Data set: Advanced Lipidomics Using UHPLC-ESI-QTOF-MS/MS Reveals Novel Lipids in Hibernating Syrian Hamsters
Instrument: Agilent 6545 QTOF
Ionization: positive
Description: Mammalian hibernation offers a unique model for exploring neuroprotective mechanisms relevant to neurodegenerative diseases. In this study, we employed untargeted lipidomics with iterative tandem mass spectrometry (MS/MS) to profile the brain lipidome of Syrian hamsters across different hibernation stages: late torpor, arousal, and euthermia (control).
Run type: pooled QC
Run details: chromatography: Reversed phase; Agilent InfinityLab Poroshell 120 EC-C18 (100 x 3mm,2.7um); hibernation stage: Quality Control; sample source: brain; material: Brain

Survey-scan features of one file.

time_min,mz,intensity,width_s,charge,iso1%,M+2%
11.83,830.676,2.2e4,5,1,45,-
11.83,727.597,1.9e4,5,1,56,18
11.83,833.611,1.6e4,4,-,-,-
11.83,868.735,1.1e4,5,1,64,-
11.84,730.576,6.5e5,5,1,44,9
11.84,686.573,1.3e5,4,1,43,10
11.84,752.557,1.0e5,4,1,41,-
11.84,798.638,7.4e4,5,1,46,-
11.84,772.622,6.7e4,5,1,44,-
11.84,856.690,1.5e4,5,1,60,-
11.86,826.679,1.6e6,5,1,52,15
11.86,808.669,1.2e6,5,1,52,-
11.86,884.732,1.1e6,4,1,56,15
11.86,782.651,1.5e5,5,1,45,-
11.86,858.715,1.2e5,4,1,48,-
11.86,1674.328,7.2e4,3,1,111,53
11.86,814.645,7.2e4,5,1,46,-
11.86,748.622,6.9e4,5,1,38,10
11.86,664.626,4.1e4,4,1,47,11
11.86,646.613,3.6e4,5,1,40,-
11.86,670.576,2.6e4,5,1,48,13
11.86,1582.257,1.9e4,3,1,101,-
11.86,1649.313,1.7e4,3,-,-,-
11.86,1486.156,1.1e4,4,-,-,-
11.86,1512.170,9.9e3,5,1,85,42
11.88,848.661,1.1e6,6,1,52,13
11.88,756.593,8.1e5,6,1,46,10
11.88,774.639,3.1e5,5,1,41,9
11.88,800.660,2.0e5,6,1,45,-
11.88,822.644,1.2e5,5,1,46,-
11.88,866.661,3.8e4,5,1,53,15
11.88,864.633,3.4e4,5,1,47,-
11.88,644.561,3.1e4,6,-,-,-
11.89,778.573,8.6e4,6,1,42,-
11.89,612.556,7.9e4,5,1,35,9
11.89,577.519,5.3e4,4,1,35,8
11.89,796.619,1.1e4,6,1,49,-
11.91,662.574,9.0e5,4,1,45,9
11.91,667.528,2.6e5,4,1,41,8
11.91,645.547,7.2e4,3,-,-,-
11.91,617.512,4.8e4,4,1,38,-
11.91,627.535,4.7e4,4,1,42,13
11.91,873.267,3.8e4,3,1,75,-
11.91,664.457,3.5e4,24,1,23,5
11.91,341.305,3.0e4,4,1,22,-
11.91,683.501,2.5e4,3,1,41,-
11.91,832.240,2.0e4,3,-,-,-
11.91,703.598,1.9e4,7,1,48,-
11.91,640.587,1.2e4,25,-,-,-
11.91,876.266,1.2e4,3,-,-,-
11.91,515.413,9.3e3,35,1,39,14
11.93,652.636,3.0e5,4,1,39,7
11.93,594.582,9.4e4,4,1,40,9
11.93,782.606,6.7e4,5,1,44,-
11.93,576.572,5.3e4,4,1,40,8
11.93,638.572,2.5e4,6,1,40,-
11.93,620.597,2.4e4,5,1,42,-
11.93,616.564,1.6e4,4,-,-,-
11.93,620.562,1.6e4,3,-,-,-
11.93,804.588,1.4e4,8,1,49,-
11.93,603.535,1.3e4,5,1,40,-
11.93,602.587,1.1e4,5,1,54,-
11.94,813.687,1.5e6,5,1,47,11
11.94,810.685,1.3e6,4,1,49,13
11.94,868.738,1.1e6,4,1,56,14
11.94,832.667,1.0e6,4,1,54,13
11.94,792.672,2.1e5,4,1,47,11
11.94,678.651,7.4e4,7,1,40,-
11.94,784.666,4.6e4,4,1,48,14
11.94,806.649,3.4e4,4,1,46,-
11.94,842.718,3.3e4,4,1,48,-
11.94,648.628,1.5e4,4,1,39,-
11.94,914.666,1.0e4,4,1,55,-
11.96,835.669,1.6e5,5,-,-,-
11.96,787.669,6.0e4,4,1,59,26
11.98,828.694,2.5e5,4,1,58,19
11.98,850.675,2.3e5,4,1,49,11
11.98,704.667,2.0e5,5,1,43,9
11.98,790.633,1.0e5,4,1,41,-
11.98,886.746,5.2e4,5,1,50,15
11.98,802.676,5.1e4,3,-,-,-
11.98,824.659,4.7e4,5,-,-,-
11.98,774.601,3.0e4,4,-,-,-
11.98,628.602,1.2e4,4,1,46,-
11.98,666.639,1.1e4,4,-,-,-
11.99,816.650,6.4e5,5,1,48,11
11.99,874.702,2.5e5,5,1,49,12
11.99,862.675,5.9e4,4,1,54,-
11.99,803.676,5.3e4,4,1,38,-
11.99,838.632,4.6e4,6,1,45,-
11.99,800.618,4.5e4,4,1,44,-
11.99,796.667,3.5e4,4,1,54,-
11.99,840.690,3.0e4,3,1,50,-
11.99,822.681,2.4e4,3,1,49,-
11.99,767.601,2.1e4,3,1,44,-
11.99,668.619,2.0e4,22,1,45,-
11.99,113.107,2.0e4,384,-,-,-
11.99,744.590,1.9e4,4,1,45,-
11.99,898.745,1.7e4,3,1,56,-
11.99,762.645,1.7e4,4,-,-,-
11.99,822.600,1.2e4,4,1,50,-
11.99,860.728,1.1e4,4,1,54,-
12.01,842.665,1.9e5,5,1,46,12
12.01,900.717,6.5e4,5,1,55,14
12.01,837.666,4.8e4,4,-,-,-
12.01,793.617,3.6e4,4,1,49,-
12.01,770.607,2.0e4,4,1,47,-
12.01,864.646,1.4e4,6,1,54,-
12.01,127.123,1.2e4,380,-,-,-
12.03,808.622,4.3e4,4,1,48,14
12.03,830.603,1.4e4,5,1,48,-
12.03,654.650,9.4e3,4,-,-,-
12.04,834.681,3.8e5,4,-,-,-
12.04,870.752,3.3e5,4,1,50,-
12.04,721.508,2.8e5,16,1,44,9
12.04,812.699,2.6e5,4,-,-,-
12.04,808.662,2.8e4,5,1,49,-
12.04,844.734,1.7e4,4,1,52,-
12.04,680.664,1.2e4,5,-,-,-
12.06,663.454,8.2e4,23,-,-,-
12.06,947.286,3.7e4,3,1,89,80
12.06,846.679,3.7e4,4,1,47,-
12.06,882.750,1.8e4,4,1,50,-
12.06,824.696,1.8e4,3,1,62,-
12.06,906.259,1.2e4,3,1,79,73
12.06,670.577,1.1e4,5,1,52,-
12.08,815.701,2.0e5,5,1,49,12
12.08,692.667,4.8e4,6,1,45,12
12.08,837.683,4.4e4,5,1,50,19
12.08,953.734,1.5e4,5,1,74,22
12.08,820.662,1.4e4,7,1,58,-
12.08,789.682,9.2e3,4,1,46,-
12.09,573.466,3.6e4,18,1,35,-
12.09,672.592,2.3e4,5,1,45,-
12.09,651.651,1.9e4,5,1,41,-
12.09,706.682,1.0e4,4,-,-,-
12.11,876.691,3.1e4,4,1,55,16
12.11,690.604,1.5e4,4,1,44,15
12.11,827.698,1.1e4,6,-,-,-
12.13,758.607,3.7e5,4,1,43,9
12.13,850.676,2.5e5,4,1,49,12
12.13,784.623,1.8e5,5,1,46,10
12.13,780.589,9.8e4,4,1,44,10
12.13,828.694,5.5e4,4,1,49,-
12.13,806.604,5.1e4,5,1,45,-
12.13,810.682,4.5e4,4,1,49,-
12.13,886.746,4.4e4,4,1,52,-
12.13,937.739,3.2e4,4,1,65,24
12.13,802.570,2.8e4,6,1,46,-
12.13,866.649,1.7e4,3,-,-,-
12.14,830.666,2.1e4,6,1,48,-
12.14,828.585,1.5e4,6,1,48,-
12.14,856.679,1.3e4,5,1,50,-
12.14,141.139,1.1e4,377,-,-,-
12.14,674.607,9.2e3,4,1,51,-
12.16,554.551,2.0e5,6,1,33,6
12.16,800.653,1.7e4,6,-,-,-
12.16,532.439,1.5e4,34,1,33,-
12.16,810.637,1.4e4,4,-,-,-
12.16,619.527,1.0e4,4,-,-,-
12.18,647.459,8.3e4,5,1,44,9
12.18,645.543,6.4e4,4,1,37,-
12.18,640.588,3.3e4,5,1,45,10
12.18,605.550,1.9e4,4,1,41,14
12.18,661.516,1.5e4,4,1,46,18
12.19,834.680,7.2e4,4,1,48,13
12.19,812.697,3.6e4,4,1,55,16
12.19,1021.304,2.1e4,4,1,96,92
12.19,870.750,1.8e4,4,1,53,-
12.21,706.684,1.1e6,4,1,46,10
12.21,648.630,1.7e5,4,1,39,8
12.21,670.611,1.1e5,4,1,42,9
12.21,630.618,7.7e4,4,1,40,10
12.21,680.666,2.4e4,5,1,43,-
12.21,686.585,1.4e4,4,1,46,-
12.21,603.532,1.2e4,4,1,40,-
12.23,802.668,3.0e4,7,1,51,15
12.23,609.593,1.2e4,24,1,43,22
12.24,821.647,1.4e4,5,1,56,-
12.24,831.704,1.0e4,4,-,-,-
12.24,857.718,9.4e3,4,1,55,-
12.26,816.700,1.5e4,5,1,38,13
12.26,795.632,1.1e4,5,1,51,-
12.26,772.621,9.7e3,5,1,56,-
12.26,798.638,9.6e3,4,1,54,-
12.28,815.701,1.8e4,6,-,-,-
12.29,870.695,3.0e4,6,1,55,17
12.29,836.695,1.5e4,5,-,-,-
12.29,928.747,1.1e4,6,1,56,20
12.31,844.680,5.1e4,6,1,52,14
12.31,708.697,4.3e4,5,1,46,10
12.31,902.732,1.5e4,7,1,57,17
12.31,650.644,1.1e4,4,-,-,-
12.31,628.374,1.0e4,5,1,43,-
12.33,1095.323,1.7e4,4,1,102,103
12.33,623.617,9.2e3,30,1,61,-
12.34,720.697,1.9e4,4,1,46,13
12.36,694.682,1.1e4,4,1,52,-
12.39,786.637,2.1e4,5,1,55,18
12.39,812.653,1.3e4,5,1,53,-
12.39,655.598,1.1e4,5,1,46,13
12.46,1169.342,1.6e4,5,1,101,109
12.46,673.573,1.0e4,5,1,43,-
12.48,906.848,1.1e4,9,1,69,22
12.49,582.582,7.0e4,6,1,41,8
12.51,708.698,1.5e4,4,1,48,10
12.53,937.739,1.7e4,5,1,68,23
12.56,773.644,3.1e4,5,1,46,15
12.59,1243.360,1.3e4,5,1,120,-
12.61,757.650,3.3e5,5,1,44,11
12.61,699.596,3.5e4,5,1,40,13
12.61,721.577,1.0e4,5,1,46,16
12.63,872.710,1.4e4,7,1,49,17
12.73,1318.380,1.4e4,5,1,110,80
12.73,1317.378,1.0e4,5,-,-,-
12.78,853.683,1.9e5,4,1,60,17
12.78,812.655,2.4e4,4,1,58,17
12.78,795.629,1.2e4,4,1,56,-
12.88,951.757,1.9e4,4,1,64,24
13.24,911.766,9.5e3,13,1,54,20
13.29,921.750,9.5e5,4,1,65,20
13.29,880.722,1.3e5,4,1,62,17
13.29,863.694,4.7e4,4,1,56,16
13.29,885.676,4.0e4,4,1,61,17
13.29,901.650,1.5e4,5,1,72,29
13.57,809.734,1.5e4,9,1,61,17
13.62,835.750,1.2e4,9,1,50,-
13.67,861.765,1.3e4,11,1,60,-
13.79,823.750,1.6e4,15,1,56,16
13.79,130.159,1.0e4,370,-,-,-
13.84,849.765,9.4e3,13,1,57,-
13.87,170.154,1.5e4,368,-,-,-
13.91,989.806,1.7e4,5,1,66,25
14.04,837.765,3.1e4,9,1,53,15
14.04,796.738,1.2e4,9,1,53,18
14.06,915.812,1.4e4,8,1,64,23
14.06,941.827,1.1e4,8,1,67,27
14.09,863.781,1.4e4,11,1,60,-
14.09,889.796,1.3e4,12,1,61,20
14.29,851.781,2.3e4,14,1,54,16
14.54,943.843,2.1e4,8,1,62,20
14.56,917.828,2.3e4,8,1,61,19
14.56,891.812,1.6e4,9,1,55,21
14.59,865.797,4.1e4,9,1,57,18
14.59,824.770,1.3e4,9,1,53,15
14.89,879.812,9.1e3,18,1,57,18
15.16,139.123,1.7e4,369,-,-,-
15.24,893.828,1.8e4,9,1,55,18
16.01,921.859,2.1e4,9,1,57,18
16.42,110.096,9.2e3,369,-,-,-
16.52,304.300,1.2e4,479,-,-,-
16.92,949.890,2.0e4,10,1,67,21
17.37,125.107,3.2e4,366,-,-,-
17.95,241.003,1.3e4,344,-,-,-
17.97,268.999,1.0e4,322,1,7,-
17.99,102.128,8.3e4,366,-,-,-
